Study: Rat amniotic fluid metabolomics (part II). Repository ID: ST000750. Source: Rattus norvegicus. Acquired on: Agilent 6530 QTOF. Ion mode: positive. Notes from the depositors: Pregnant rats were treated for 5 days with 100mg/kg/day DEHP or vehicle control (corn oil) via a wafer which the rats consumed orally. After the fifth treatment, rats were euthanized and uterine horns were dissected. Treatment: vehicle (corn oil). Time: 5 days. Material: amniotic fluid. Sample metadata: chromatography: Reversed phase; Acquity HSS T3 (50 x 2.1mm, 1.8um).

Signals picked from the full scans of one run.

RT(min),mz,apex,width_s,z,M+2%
17.33,195.583,6.0e3,5,2,-
17.33,273.144,3.2e3,5,-,-
17.33,214.252,3.2e3,4,-,-
17.34,376.260,4.6e3,5,1,-
17.34,207.608,2.2e3,5,-,-
17.36,491.180,3.7e3,5,-,-
17.38,195.103,1.0e4,6,-,-
17.38,158.052,4.2e3,6,2,-
17.38,149.060,2.6e3,5,-,-
17.39,168.016,2.3e3,84,-,-
17.42,143.031,2.9e3,52,-,-
17.42,277.180,2.4e3,7,1,-
17.45,153.573,7.4e3,5,2,-
17.45,249.148,6.8e3,5,-,-
17.45,227.164,3.2e3,5,-,-
17.45,129.025,3.1e3,10,-,-
17.45,311.117,2.4e3,5,-,-
17.46,290.269,1.1e4,5,1,-
17.46,209.152,2.5e3,6,-,-
17.46,174.084,2.3e3,5,2,-
17.47,140.994,3.8e3,18,-,-
17.47,274.275,2.7e3,5,-,-
17.50,139.966,2.3e3,3,-,-
17.51,417.146,3.2e3,4,1,37
17.54,140.989,3.3e3,5,-,-
17.55,186.987,4.2e3,49,1,-
17.55,151.037,2.5e3,63,-,-
17.57,172.170,8.3e3,5,1,-
17.59,143.031,2.6e3,38,-,-
17.60,249.181,2.3e3,4,1,-
17.61,296.219,4.0e3,7,-,-
17.64,333.241,6.0e3,5,1,-
17.64,373.236,3.5e3,6,1,-
17.65,140.990,3.6e3,15,-,-
17.65,351.250,2.2e3,3,-,-
17.69,295.191,8.0e3,5,-,-
17.69,317.172,6.0e3,5,-,-
17.69,273.183,5.4e3,5,1,-
17.70,279.102,2.4e3,5,-,-
17.70,187.587,2.3e3,5,2,-
17.71,269.173,4.0e3,7,1,-
17.71,230.248,1.3e4,6,1,-
17.72,237.150,2.5e3,5,-,-
17.76,214.917,2.4e3,15,-,-
17.77,139.968,2.7e3,33,-,-
17.78,144.984,2.9e3,29,-,-
17.80,207.137,2.5e3,6,-,-
17.84,173.975,2.1e3,47,-,-
17.86,140.068,2.3e3,15,-,-
17.86,168.016,2.3e3,10,-,-
17.88,140.962,2.2e3,9,-,-
17.88,136.042,2.2e3,15,-,-
17.89,409.259,3.9e3,5,1,9
17.89,479.337,3.4e3,5,1,-
17.90,519.330,1.1e4,5,1,8
17.91,581.301,2.7e3,5,1,10
17.94,245.116,6.3e3,5,-,-
17.96,280.188,4.3e3,5,-,-
17.96,829.374,2.3e3,6,1,46
18.00,301.134,3.8e3,6,-,-
18.00,111.117,2.4e3,5,-,-
18.01,129.029,2.8e3,4,-,-
18.06,140.992,4.0e3,30,-,-
18.07,291.194,3.2e3,9,1,29
18.07,143.033,2.7e3,7,-,-
18.08,257.114,2.3e3,4,-,-
18.09,142.968,5.9e3,105,-,-
18.12,194.118,3.9e3,136,-,-
18.14,156.991,2.4e3,53,-,-
18.17,111.116,3.6e3,5,-,-
18.18,199.169,3.2e3,5,-,-
18.18,301.133,2.4e3,7,-,-
18.19,149.060,6.6e3,5,-,-
18.20,197.553,2.5e3,4,-,-
18.20,315.128,2.2e3,4,-,-
18.21,249.151,3.0e3,3,-,-
18.22,289.142,3.0e3,6,-,-
18.22,143.032,2.7e3,50,-,-
18.23,186.986,4.7e3,42,1,-
18.23,519.330,4.3e3,5,1,-
18.24,275.161,3.1e3,5,-,-
18.25,275.164,2.8e3,4,-,-
18.26,253.176,2.3e3,22,-,-
18.30,140.993,4.5e3,27,-,-
18.31,151.036,2.5e3,110,-,-
18.31,337.202,3.6e3,4,-,-
18.31,144.986,3.1e3,9,-,-
18.32,129.027,3.3e3,47,-,-
18.34,140.962,2.2e3,10,-,-
18.34,156.989,2.1e3,8,-,-
18.35,347.221,4.0e3,5,1,-
18.38,633.255,3.5e3,5,1,-
18.38,140.068,2.7e3,138,-,-
18.39,238.112,1.2e4,5,-,-
18.39,285.104,5.5e3,5,1,-
18.40,279.143,2.4e3,5,-,-
18.40,284.118,2.4e3,6,-,-
18.41,243.092,3.7e3,6,-,-
18.41,173.974,2.3e3,35,-,-
18.43,140.962,2.3e3,5,-,-
18.45,251.159,2.9e3,12,-,-
18.46,437.196,4.8e3,4,1,-
18.47,554.247,3.8e3,9,-,-
18.49,251.155,2.9e3,9,-,-
18.49,538.282,2.3e3,8,1,-
18.51,273.145,7.8e3,5,1,-
18.51,498.289,2.6e3,8,1,-
18.52,200.025,2.9e3,442,-,-
18.56,294.204,2.1e3,5,-,-
18.57,251.161,2.2e3,4,-,-
18.60,139.969,2.5e3,73,-,-
18.62,519.331,2.4e3,6,1,-
18.66,370.201,3.4e3,6,-,-
18.68,156.994,2.1e3,5,-,-
18.69,311.215,2.2e3,9,-,-
18.70,583.255,7.2e3,5,1,12
18.70,228.196,5.1e3,7,1,-
18.71,304.300,3.9e3,7,1,-
18.75,144.984,3.2e3,46,-,-
18.76,220.167,5.4e3,5,-,-
18.76,129.027,3.3e3,20,-,-
18.77,198.186,3.8e3,5,-,-
18.78,156.991,2.2e3,39,-,-
18.79,315.157,2.6e3,7,-,-
18.81,140.994,4.5e3,13,-,-
18.81,351.185,4.3e3,3,-,-
18.82,142.032,2.7e3,9,-,-
18.84,333.240,3.1e3,3,-,-
18.85,168.016,2.6e3,119,-,-
18.86,256.228,4.5e3,6,-,-
18.86,153.591,4.5e3,5,2,-
18.86,311.155,1.1e4,5,1,-
18.86,278.209,7.5e3,6,-,-
18.86,153.127,4.7e3,5,-,-
18.86,145.087,2.7e3,5,-,-
18.86,121.095,2.3e3,3,-,-
18.87,209.190,1.2e4,5,1,-
18.87,191.179,1.1e4,5,1,-
18.87,223.205,1.0e4,5,1,-
18.87,310.235,1.0e4,7,-,-
18.87,144.586,9.6e3,5,-,-
18.87,135.117,6.2e3,5,1,-
18.87,144.984,3.3e3,17,-,-
18.87,265.164,3.2e3,5,1,-
18.87,151.035,2.3e3,4,-,-
18.88,97.977,4.4e3,4,-,-
18.88,311.228,3.5e3,7,-,-
18.88,174.103,2.4e3,5,-,-
18.92,252.128,3.1e3,16,-,-
18.93,319.200,3.7e3,4,-,-
18.94,519.330,1.3e4,5,1,9
18.94,479.338,8.3e3,5,1,11
18.94,581.302,7.5e3,5,1,12
18.94,461.325,2.6e3,5,1,-
18.94,241.178,2.1e3,6,-,-
18.96,315.157,2.5e3,4,-,-
18.97,265.179,5.0e3,7,1,-
19.01,363.158,7.2e3,5,1,-
19.04,347.185,2.3e3,5,-,-
19.05,349.169,2.5e3,3,-,-
19.06,142.030,2.9e3,8,-,-
19.07,343.296,6.0e3,5,1,-
19.07,365.277,3.6e3,5,1,-
19.09,142.971,4.8e3,6,-,-
19.12,191.179,1.1e4,5,1,-
19.12,209.190,9.8e3,5,-,-
19.12,144.586,9.7e3,5,1,-
19.12,135.117,5.7e3,5,1,-
19.12,153.592,5.5e3,5,-,-
19.12,265.169,3.8e3,5,-,-
19.13,311.154,1.0e4,4,1,-
19.13,223.206,9.7e3,5,-,-
19.13,153.127,3.9e3,5,1,-
19.13,145.087,2.3e3,5,-,-
19.13,174.105,2.2e3,6,-,-
19.13,121.099,2.1e3,4,-,-
19.15,140.990,4.2e3,6,-,-
19.18,140.962,2.5e3,13,-,-
19.21,233.189,3.7e3,4,-,-
19.24,299.162,4.4e3,5,-,-
19.30,142.029,3.0e3,7,-,-
19.30,233.189,2.6e3,5,-,-
19.31,273.183,7.5e3,7,1,-
19.32,97.970,4.7e3,173,-,-
19.36,293.210,4.2e3,4,1,-
19.37,139.971,2.4e3,31,-,-
19.39,128.987,8.5e3,547,-,-
19.39,309.207,6.6e3,5,1,-
19.39,235.168,2.4e3,5,-,-
19.39,143.029,2.2e3,6,-,-
19.41,140.962,2.5e3,14,-,-
19.44,534.318,4.5e3,5,1,-
19.45,275.645,1.0e4,5,2,-
19.49,337.236,2.3e3,11,-,-
19.53,273.183,1.2e4,5,1,-
19.53,251.201,4.3e3,4,-,-
19.54,267.192,3.0e3,15,-,-
19.55,606.331,9.3e3,5,1,9
19.55,289.178,4.5e3,6,1,-
19.55,597.329,2.6e3,5,1,-
